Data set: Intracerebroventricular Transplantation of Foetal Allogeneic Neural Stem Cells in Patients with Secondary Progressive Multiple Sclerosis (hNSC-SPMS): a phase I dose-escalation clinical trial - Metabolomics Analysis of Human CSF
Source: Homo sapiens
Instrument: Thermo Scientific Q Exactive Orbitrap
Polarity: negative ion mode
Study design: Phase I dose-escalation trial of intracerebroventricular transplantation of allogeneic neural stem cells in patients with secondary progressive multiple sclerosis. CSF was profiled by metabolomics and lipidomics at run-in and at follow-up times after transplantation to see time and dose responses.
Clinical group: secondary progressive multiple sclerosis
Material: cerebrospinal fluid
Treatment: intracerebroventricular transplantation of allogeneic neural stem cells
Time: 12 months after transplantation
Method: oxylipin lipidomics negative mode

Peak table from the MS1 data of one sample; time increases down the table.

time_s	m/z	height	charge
3	174.077	2.3e4	-
3	221.129	2.2e4	-
5	190.062	2.1e4	-
5	355.945	2.2e4	-
5	420.842	2.3e4	-
7	346.056	2.2e4	-
7	232.120	2.1e4	-
9	246.942	2.1e4	-
9	567.089	2.0e4	-
10	190.062	2.0e4	-
11	169.086	2.4e4	-
14	221.129	2.0e4	-
14	304.915	2.1e4	-
14	266.865	2.1e4	-
14	184.109	2.0e4	-
15	238.120	2.6e4	-
15	331.933	2.1e4	-
16	105.935	2.6e4	-
16	141.055	2.2e4	-
16	261.978	2.2e4	-
16	263.866	2.1e4	-
16	110.060	2.2e4	-
16	201.088	2.0e4	-
16	114.074	2.4e4	-
16	246.942	2.0e4	-
17	266.151	2.1e4	-
17	207.125	2.3e4	-
17	204.089	2.2e4	-
18	250.120	2.6e4	-
18	256.121	2.3e4	-
19	205.098	2.5e4	-
19	264.136	2.3e4	-
19	261.851	2.1e4	-
19	273.136	2.1e4	-
19	311.862	2.0e4	-
20	248.115	2.3e4	-
20	184.109	2.0e4	-
21	232.120	2.5e4	-
21	231.089	3.6e4	-
21	122.071	2.6e4	-
21	200.083	2.0e4	-
21	447.083	2.6e4	-
21	372.066	2.4e4	-
21	140.034	2.4e4	-
21	661.998	2.2e4	-
21	252.997	2.1e4	-
22	237.099	3.0e4	-
22	249.099	2.8e4	-
22	167.057	2.6e4	-
22	208.953	2.3e4	-
23	203.057	3.6e4	-
23	163.051	3.5e4	-
23	196.072	3.0e4	-
23	169.051	3.0e4	-
23	210.078	2.9e4	-
23	131.043	2.7e4	-
23	117.045	2.7e4	-
23	221.068	2.4e4	-
23	209.068	2.3e4	-
23	178.073	2.2e4	-
23	243.100	2.2e4	-
23	133.051	1.3e5	-
23	152.046	1.1e5	-
23	166.061	1.1e5	-
23	202.073	8.4e4	-
23	214.073	6.1e4	-
23	172.062	5.8e4	-
23	219.089	5.6e4	-
23	190.062	5.1e4	-
23	190.073	4.4e4	-
23	199.062	4.2e4	-
23	158.072	3.7e4	-
23	208.072	3.2e4	-
23	260.116	3.2e4	-
23	184.062	3.2e4	-
23	167.045	2.8e4	-
23	220.084	2.7e4	-
23	195.088	2.6e4	-
23	258.100	2.4e4	-
23	229.084	2.3e4	-
23	155.071	2.1e4	-
23	136.051	2.9e5	-
23	163.062	2.5e5	-
23	121.051	1.7e5	-
23	175.062	1.6e5	-
23	107.035	1.4e5	-
23	147.067	1.2e5	-
23	164.046	1.2e5	-
23	187.062	1.1e5	-
23	177.078	1.0e5	-
23	161.046	8.6e4	-
23	205.073	6.9e4	-
23	149.035	5.0e4	-
23	176.046	5.0e4	-
23	182.057	3.4e4	-
23	188.057	3.4e4	-
23	246.100	3.2e4	-
23	234.100	2.5e4	-
23	226.073	2.4e4	-
23	240.089	2.3e4	-
23	235.084	2.3e4	-
24	145.051	1.9e5	-
24	189.078	1.3e5	-
24	111.019	9.7e4	-
24	178.062	9.6e4	-
24	193.073	7.1e4	-
24	123.019	6.9e4	-
24	173.046	6.6e4	-
24	191.057	5.8e4	-
24	228.089	4.8e4	-
24	158.035	4.6e4	-
24	198.078	4.2e4	-
24	104.042	3.9e4	-
24	213.078	3.8e4	-
24	232.084	3.7e4	-
24	204.089	3.7e4	-
24	183.067	3.6e4	-
24	200.057	3.0e4	-
24	244.084	2.7e4	-
24	177.041	2.5e4	-
24	115.029	2.4e4	-
24	180.041	2.3e4	-
24	139.061	2.2e4	-
24	196.062	2.2e4	-
24	129.018	2.1e4	-
24	157.051	1.4e5	-
24	160.051	1.2e5	-
24	140.046	1.1e5	-
24	179.057	6.9e4	-
24	141.030	6.5e4	-
24	186.078	6.1e4	-
24	126.030	5.9e4	-
24	151.062	4.7e4	-
24	217.073	4.3e4	-
24	135.067	3.3e4	-
24	200.094	3.2e4	-
24	212.094	3.1e4	-
24	153.030	2.9e4	-
24	147.030	2.8e4	-
24	135.030	2.5e4	-
24	230.068	2.5e4	-
24	272.116	2.2e4	-
24	187.072	2.0e4	-
25	137.035	1.3e5	-
25	118.040	1.3e5	-
25	149.046	1.0e5	-
25	150.030	6.2e4	-
25	165.077	4.8e4	-
25	137.046	4.2e4	-
25	134.894	3.9e4	-
25	194.057	3.4e4	-
25	126.019	2.4e4	-
25	259.999	2.3e4	-
25	212.916	2.1e4	-
25	122.035	3.0e5	-
25	134.035	3.0e5	1
25	131.035	1.8e5	-
25	146.035	9.8e4	-
25	138.030	6.9e4	-
25	172.051	5.1e4	-
25	120.019	4.6e4	-
25	135.019	3.9e4	-
25	181.072	3.1e4	-
25	186.067	3.0e4	-
25	168.041	3.0e4	-
25	216.853	3.0e4	-
25	218.068	2.8e4	-
25	213.088	2.7e4	-
25	145.040	2.7e4	-
25	160.062	2.6e4	-
25	170.056	2.6e4	-
25	206.068	2.3e4	-
25	132.019	2.3e4	-
25	164.065	2.3e4	-
25	223.084	2.2e4	-
25	158.046	2.2e4	-
25	119.034	1.8e5	-
25	171.067	1.2e5	-
25	119.024	1.1e5	-
25	201.078	7.9e4	-
25	216.089	6.0e4	-
25	242.105	3.2e4	-
25	129.029	3.0e4	-
25	162.030	3.0e4	-
25	159.030	2.6e4	-
25	162.078	2.5e4	-
25	111.008	2.0e4	-
26	146.922	8.0e4	-
26	174.077	2.7e4	-
26	241.084	2.7e4	-
26	159.056	2.3e4	-
26	197.083	2.2e4	-
26	178.993	2.0e4	-
27	181.061	3.1e4	-
27	283.265	2.2e4	-
27	108.055	2.7e4	-
27	201.088	2.1e4	-
27	199.072	2.0e4	-
27	232.120	2.8e4	-
27	218.104	2.8e4	-
27	256.121	2.7e4	-
27	227.094	2.4e4	-
27	121.059	2.4e4	-
27	250.120	2.3e4	-
27	241.883	2.0e4	-
28	129.045	2.8e4	-
28	333.964	2.1e4	-
28	218.947	3.3e4	-
28	267.073	2.5e4	-
28	103.014	2.2e4	-
28	595.122	2.1e4	-
29	122.060	2.2e4	-
29	213.124	2.1e4	-
30	140.082	3.3e4	-
30	223.109	2.4e4	-
30	170.081	2.4e4	-
30	315.042	2.2e4	-
30	199.108	2.2e4	-
30	258.136	2.2e4	-
30	141.055	2.1e4	-
30	223.120	3.0e4	-
30	251.115	2.9e4	-
30	166.087	2.3e4	-
30	297.901	2.3e4	-
30	201.113	2.2e4	-
30	213.113	2.1e4	-
30	146.081	3.5e4	-
30	184.097	2.6e4	-
30	219.125	2.6e4	-
30	139.087	2.2e4	-
31	210.124	3.0e4	-
31	140.058	2.7e4	-
31	243.125	2.7e4	-
31	252.136	2.3e4	-
31	195.113	3.0e4	-
32	129.003	2.0e5	1
32	217.020	1.3e5	-
32	207.114	3.0e4	-
32	308.886	2.9e4	-
32	225.124	2.8e4	-
32	290.934	1.6e5	-
32	136.939	1.3e5	-
32	286.958	9.0e4	-
32	278.908	7.3e4	-
32	297.878	4.6e4	-
32	434.868	3.9e4	-
32	405.864	3.8e4	-
32	197.005	3.7e4	-
32	185.030	3.7e4	-
32	310.986	3.4e4	-
32	210.950	3.3e4	-
32	192.976	2.9e4	-
32	300.006	2.3e4	-
33	203.004	2.5e5	-
33	114.987	2.3e5	-
33	384.961	1.8e5	1
33	276.914	1.7e5	-
33	418.890	1.2e5	1
33	164.944	1.1e5	-
33	276.954	1.1e5	-
33	231.916	8.7e4	-
33	256.964	8.2e4	-
33	516.898	8.0e4	-
33	294.947	6.6e4	-
33	390.917	6.1e4	-
33	289.950	6.1e4	-
33	263.918	5.9e4	-
33	470.905	5.9e4	-
33	308.905	5.7e4	-
33	260.942	4.8e4	-
33	236.933	4.6e4	-
33	517.899	4.5e4	-
33	452.948	4.4e4	-
33	205.002	4.2e4	-
33	498.941	4.0e4	-
33	427.933	4.0e4	-
33	300.973	3.7e4	-
33	518.895	3.7e4	-
33	266.925	3.6e4	-
33	290.941	3.5e4	-
33	289.923	3.4e4	-
33	189.008	3.3e4	-
33	309.905	3.3e4	-
33	540.914	3.0e4	-
33	200.005	2.8e4	-
33	315.006	2.7e4	-
33	148.949	3.1e5	1
33	171.014	2.9e5	1
33	389.887	1.8e5	-
33	358.945	1.3e5	1
33	120.954	1.3e5	-
33	278.915	1.2e5	-
33	278.925	1.1e5	-
33	155.978	9.2e4	-
33	501.922	8.0e4	-
33	234.935	7.3e4	-
33	139.983	7.1e4	-
33	474.923	6.8e4	-
33	146.970	6.0e4	-
33	313.922	5.8e4	-
33	253.964	5.3e4	-
33	175.968	5.1e4	-
33	265.878	4.9e4	-
33	122.951	4.7e4	-
33	173.030	4.7e4	-
33	426.919	4.5e4	-
33	273.911	4.5e4	-
33	331.001	4.1e4	-
33	330.949	3.4e4	-
33	231.125	3.3e4	-
33	287.970	3.3e4	-
33	212.005	3.2e4	-
33	219.845	2.7e4	-
33	249.136	2.7e4	-
33	381.054	2.5e4	-
33	322.942	2.3e5	1
33	284.996	2.3e5	1
33	164.934	2.1e5	1
33	500.921	1.4e5	-
33	159.981	1.1e5	-
33	255.980	1.0e5	-
33	472.925	8.8e4	-
33	216.969	8.7e4	-
33	502.918	8.3e4	-
33	302.930	7.8e4	-
33	269.960	6.9e4	-
33	421.888	6.9e4	-
33	200.989	6.8e4	-
33	102.987	6.8e4	-
33	473.926	6.4e4	-
33	398.976	6.1e4	-
33	316.985	5.9e4	-
33	243.036	5.4e4	-
33	503.867	5.2e4	-
33	422.887	5.1e4	-
33	530.092	4.8e4	-
33	280.913	4.7e4	-
33	391.884	4.7e4	-
33	369.960	4.0e4	-
33	298.884	3.8e4	-
33	248.919	3.7e4	-
33	168.998	3.6e4	-
33	261.047	3.5e4	-
33	378.908	3.5e4	-
33	255.135	3.4e4	-
33	280.922	3.4e4	-
33	172.993	3.3e4	-
33	597.012	3.3e4	-
34	307.907	1.7e5	-
34	208.961	1.1e5	-
34	126.988	8.8e4	-
34	529.091	7.6e4	-
34	184.903	7.4e4	-
34	314.970	6.6e4	-
34	154.983	6.5e4	-
34	243.980	6.4e4	-
34	247.911	5.5e4	-
34	247.031	5.2e4	-
34	294.880	4.9e4	-
34	376.910	4.9e4	-
34	459.871	4.7e4	-
34	260.951	4.6e4	-
34	230.909	4.5e4	-
34	229.020	4.2e4	-
34	598.008	4.0e4	-
34	458.870	4.0e4	-
34	230.151	3.7e4	-
34	531.090	3.7e4	-
34	325.889	3.4e4	-
34	670.030	3.3e4	-
34	643.072	3.3e4	-
34	115.988	3.2e4	-
34	201.025	3.2e4	-
34	116.985	3.0e4	-
34	457.875	8.4e4	-
34	279.912	4.7e4	-
34	340.947	2.8e5	1
34	232.923	1.3e5	-
34	343.894	1.1e5	-
34	232.932	1.0e5	-
34	160.982	9.3e4	-
34	338.967	8.9e4	-
34	259.079	8.7e4	-
34	285.008	8.1e4	-
34	239.115	6.0e4	-
34	356.924	5.5e4	-
34	680.057	3.6e4	-
35	292.975	1.6e5	-
35	270.992	1.4e5	-
35	173.104	1.2e5	-
35	242.943	1.1e5	-
35	338.980	9.6e4	-
35	360.962	7.9e4	-
35	131.081	7.0e4	-
35	306.990	6.8e4	-
35	479.869	6.6e4	-
35	192.928	6.2e4	-
35	224.987	5.9e4	-
35	164.956	5.2e4	-
35	260.918	3.5e4	-
